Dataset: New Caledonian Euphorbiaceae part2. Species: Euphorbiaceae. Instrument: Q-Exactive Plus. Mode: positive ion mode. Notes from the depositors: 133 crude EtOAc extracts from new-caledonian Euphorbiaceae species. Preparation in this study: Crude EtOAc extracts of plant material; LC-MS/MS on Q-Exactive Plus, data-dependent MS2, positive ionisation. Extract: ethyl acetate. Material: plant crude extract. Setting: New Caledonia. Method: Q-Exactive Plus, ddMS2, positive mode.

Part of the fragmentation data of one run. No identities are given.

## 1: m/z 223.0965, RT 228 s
vs (> 60 %) at m/z 223.0965.
s (25–60 %) at m/z 208.0730.
m (5–25 %) at m/z 62.0192; 105.0703; 135.0806; 161.0598; 165.0912; 178.0625; 181.0861.
w (≤ 5 %) at m/z 93.0701; 121.0653; 123.0807; 133.0649; 147.0804; 149.0598; 151.0754; 153.0911; 155.9747; 177.9561; 179.0660; 191.0702; 193.0866.

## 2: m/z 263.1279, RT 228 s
vs (> 60 %) at m/z 193.0860; 203.0704; 221.0813; 221.1168.
s (25–60 %) at m/z 151.0754; 175.0754; 179.0704; 189.0911; 193.1224; 205.0858; 209.0811; 233.0811; 245.1173; 247.0964; 248.1021; 263.1279.
m (5–25 %) at m/z 161.0962; 165.0911; 191.0700; 203.1066; 206.0575; 213.0911.

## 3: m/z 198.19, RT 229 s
vs (> 60 %) at m/z 165.0546.
s (25–60 %) at m/z 166.0579.

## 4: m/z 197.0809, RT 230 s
vs (> 60 %) at m/z 165.0546.
m (5–25 %) at m/z 166.0578.
w (≤ 5 %) at m/z 197.0807.

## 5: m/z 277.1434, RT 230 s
vs (> 60 %) at m/z 191.0701; 209.0807; 247.0963.
s (25–60 %) at m/z 179.0704; 203.1064; 204.0779; 227.1061; 231.1012; 262.1198; 277.1427.
m (5–25 %) at m/z 69.0705; 81.0704; 161.0599; 189.0542; 189.0908; 193.0857; 203.0707; 219.1012; 221.0803; 245.1167; 246.1245; 259.1329.

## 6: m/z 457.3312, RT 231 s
vs (> 60 %) at m/z 85.0653; 107.0859; 119.0856; 121.1013; 133.1012; 145.1013; 147.1168; 159.1167; 161.1320; 203.1426.
s (25–60 %) at m/z 69.0703; 95.0859; 109.1014; 135.1168; 149.1323; 171.1167; 173.1326; 175.1474; 185.1321; 187.1484; 189.1276; 235.1703.

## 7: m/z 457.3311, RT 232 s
vs (> 60 %) at m/z 85.0653; 119.0857; 121.1013; 133.1013; 145.1010; 147.1167; 159.1167; 161.1323; 203.1428.
s (25–60 %) at m/z 69.0703; 93.0703; 95.0858; 105.0700; 107.0859; 109.1013; 135.1168; 149.1326; 173.1320; 175.1476; 185.1323; 187.1479; 247.1693.

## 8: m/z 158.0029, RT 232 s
vs (> 60 %) at m/z 106.9922; 125.0026.
s (25–60 %) at m/z 97.0079.
m (5–25 %) at m/z 55.9351; 74.9381; 78.9975; 102.0916; 115.9642; 117.9597; 128.9508; 135.9453.
w (≤ 5 %) at m/z 72.9377; 88.9688; 90.9481; 107.9507; 146.9612; 153.9559.

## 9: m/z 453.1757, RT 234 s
vs (> 60 %) at m/z 155.0702; 193.0496.
s (25–60 %) at m/z 149.0234; 237.0757.
m (5–25 %) at m/z 55.0549; 83.0497; 111.0444; 127.0755; 194.0530; 255.0862; 281.1018.
w (≤ 5 %) at m/z 63.9373; 156.0736.

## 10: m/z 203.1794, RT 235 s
vs (> 60 %) at m/z 95.0859; 203.1794.
s (25–60 %) at m/z 81.0704; 84.9601; 105.0701; 107.0858; 109.1014; 119.0857; 133.1012; 147.1168; 161.1324.
m (5–25 %) at m/z 67.0549; 69.0704; 93.0703; 121.1013; 123.1170; 162.9736; 175.1480.
w (≤ 5 %) at m/z 79.0546; 91.0546; 135.1166; 180.9838.

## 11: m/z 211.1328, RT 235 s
vs (> 60 %) at m/z 81.0340.
s (25–60 %) at m/z 55.0550; 67.0549; 81.0704; 83.0496; 83.0860; 95.0496.
m (5–25 %) at m/z 69.0705; 79.0548; 91.0546; 93.0702; 95.0860; 97.1016; 105.0702; 107.0856; 119.0856; 129.0699; 131.0854; 133.1016; 147.1168; 157.1013; 193.1225.

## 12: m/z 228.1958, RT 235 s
vs (> 60 %) at m/z 95.0860.
s (25–60 %) at m/z 67.0549; 81.0704; 83.0860; 109.1014.
m (5–25 %) at m/z 55.0550; 69.0705; 79.0549; 85.0652; 93.0703; 97.0654; 97.1015; 107.0860; 111.0806; 119.0858; 123.1173; 133.1014; 142.9502; 175.1478; 212.0656.
w (≤ 5 %) at m/z 96.0892; 147.1167.

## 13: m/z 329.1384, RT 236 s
vs (> 60 %) at m/z 149.0597; 161.0597.
s (25–60 %) at m/z 131.0493; 135.0442; 163.0753; 189.0911; 283.0959.
m (5–25 %) at m/z 103.0545; 105.0704; 121.0651; 123.0442; 133.0650; 137.0595; 143.0857; 145.0646; 149.0237; 161.0962; 162.0672; 171.0802; 265.0858; 284.1003.
w (≤ 5 %) at m/z 253.0859.

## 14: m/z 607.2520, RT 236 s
vs (> 60 %) at m/z 607.2512.
m (5–25 %) at m/z 231.0625; 243.0630; 337.1421; 355.1507; 549.2090.
w (≤ 5 %) at m/z 53.9628; 64.9234; 95.1107; 114.0922; 408.5000; 446.1908; 550.2086; 557.2109; 575.2248; 577.2072.

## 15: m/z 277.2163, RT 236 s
vs (> 60 %) at m/z 81.0704; 93.0703; 107.0859.
s (25–60 %) at m/z 67.0550; 69.0705; 79.0548; 91.0545; 95.0860; 109.1014; 119.0860; 121.1015; 133.1011; 135.1169; 149.1328; 191.0703; 209.0802; 277.2157.
m (5–25 %) at m/z 105.0701; 147.1170; 231.1015; 231.9953; 247.0965.

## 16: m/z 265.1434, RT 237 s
vs (> 60 %) at m/z 223.1327.
s (25–60 %) at m/z 167.0702.
m (5–25 %) at m/z 69.0705; 155.0703; 224.1359; 265.1431.
w (≤ 5 %) at m/z 208.1092; 209.0808.

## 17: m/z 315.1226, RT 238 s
vs (> 60 %) at m/z 103.0546; 131.0492; 137.0597; 148.0518; 163.0753.
s (25–60 %) at m/z 135.0805; 176.0468.
m (5–25 %) at m/z 107.0498; 132.0522; 151.0752; 164.0806; 165.0548; 191.0703; 195.0811; 223.0760.
w (≤ 5 %) at m/z 105.0701; 109.0652.

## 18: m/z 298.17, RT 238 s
vs (> 60 %) at m/z 223.0968; 223.1322.
s (25–60 %) at m/z 224.1357.
m (5–25 %) at m/z 69.0704; 167.0702; 181.0858; 224.1003; 237.1123; 265.1432.
w (≤ 5 %) at m/z 155.0704; 168.0738; 208.0733; 219.1016; 238.1159; 266.1466; 279.1574.

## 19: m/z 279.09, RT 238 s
vs (> 60 %) at m/z 279.0931.
s (25–60 %) at m/z 219.0568.
m (5–25 %) at m/z 201.0462; 223.0964.
w (≤ 5 %) at m/z 61.0114; 81.0703; 149.0233; 181.0858; 208.0727; 219.1012; 220.0603; 224.0995; 237.1120.

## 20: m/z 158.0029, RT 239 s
vs (> 60 %) at m/z 106.9923; 125.0027.
s (25–60 %) at m/z 97.0080.
m (5–25 %) at m/z 55.9351; 74.9381; 78.9976; 102.0917; 115.9643; 117.9597; 128.9509; 135.9454; 146.9612.
w (≤ 5 %) at m/z 90.9481; 95.0496; 107.9508.

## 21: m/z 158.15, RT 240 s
vs (> 60 %) at m/z 106.9922; 125.0026.
s (25–60 %) at m/z 97.0079; 128.9508.
m (5–25 %) at m/z 55.9351; 78.9975; 102.0917; 117.9596; 135.9453; 146.9613; 158.1538.
w (≤ 5 %) at m/z 72.9376; 88.9689; 90.9481; 107.9506; 114.9718; 153.9559.

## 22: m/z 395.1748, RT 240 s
vs (> 60 %) at m/z 98.0967.
s (25–60 %) at m/z 311.1165.
m (5–25 %) at m/z 182.1540.
w (≤ 5 %) at m/z 96.0811; 312.1195.

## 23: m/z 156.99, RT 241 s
vs (> 60 %) at m/z 106.9922; 115.9642; 125.0026.
s (25–60 %) at m/z 74.9381; 97.0079.
m (5–25 %) at m/z 78.9975; 92.9485; 126.9554; 133.9745.
w (≤ 5 %) at m/z 53.9398; 102.0916.

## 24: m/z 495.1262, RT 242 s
vs (> 60 %) at m/z 63.9432.
s (25–60 %) at m/z 495.1246.
m (5–25 %) at m/z 62.0186; 121.8811; 148.8139.

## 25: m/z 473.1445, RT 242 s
vs (> 60 %) at m/z 149.0233.
s (25–60 %) at m/z 193.0494; 341.0653; 359.0760; 385.0915.
m (5–25 %) at m/z 150.0265; 175.0387; 342.0685; 386.0956; 429.1180; 473.1437.
w (≤ 5 %) at m/z 133.0285; 219.0655; 360.0800; 430.1191.

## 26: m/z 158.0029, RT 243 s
vs (> 60 %) at m/z 106.9922; 125.0026.
s (25–60 %) at m/z 97.0079.
m (5–25 %) at m/z 55.9351; 74.9381; 78.9975; 102.0917; 115.9643; 117.9597; 128.9508; 135.9453; 146.9613.
w (≤ 5 %) at m/z 88.9689; 90.9481; 107.9507; 153.9557.

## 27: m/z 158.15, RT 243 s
vs (> 60 %) at m/z 106.9922; 125.0026.
s (25–60 %) at m/z 97.0079; 128.9507.
m (5–25 %) at m/z 55.9351; 78.9975; 102.0916; 117.9596; 135.9452; 146.9612; 158.1538.
w (≤ 5 %) at m/z 72.9376; 76.9335; 88.9688; 90.9481; 107.9506; 114.9717; 153.9557.

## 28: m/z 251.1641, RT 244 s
vs (> 60 %) at m/z 233.1533.
s (25–60 %) at m/z 81.0704; 95.0857; 107.0858; 109.1017; 153.0909; 187.1484; 215.1429.
m (5–25 %) at m/z 93.0704; 105.0702; 111.0443; 125.0596; 133.1007; 135.0806; 145.1012; 147.1165; 177.0912; 191.1062; 193.1218; 204.9288; 223.0954; 251.1624.

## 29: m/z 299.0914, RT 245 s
vs (> 60 %) at m/z 131.0491; 149.0596.
s (25–60 %) at m/z 103.0545; 135.0440.
m (5–25 %) at m/z 121.0649; 123.0442; 133.0646; 151.0390; 161.0597; 162.0675; 165.0551; 177.0543; 195.0803; 213.0907; 223.0742; 299.0901.
w (≤ 5 %) at m/z 105.0702; 132.0527; 136.0472; 137.0598; 271.0960.

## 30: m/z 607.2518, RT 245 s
vs (> 60 %) at m/z 607.2507.
m (5–25 %) at m/z 231.0625; 243.0622; 325.1416; 339.1206; 531.1961; 545.2133; 549.2084; 589.2384.
w (≤ 5 %) at m/z 73.9568; 271.0926; 309.3200; 311.1267; 355.1509; 505.1789; 546.2271; 550.2137; 557.2124; 559.1900; 575.2221; 577.2025.
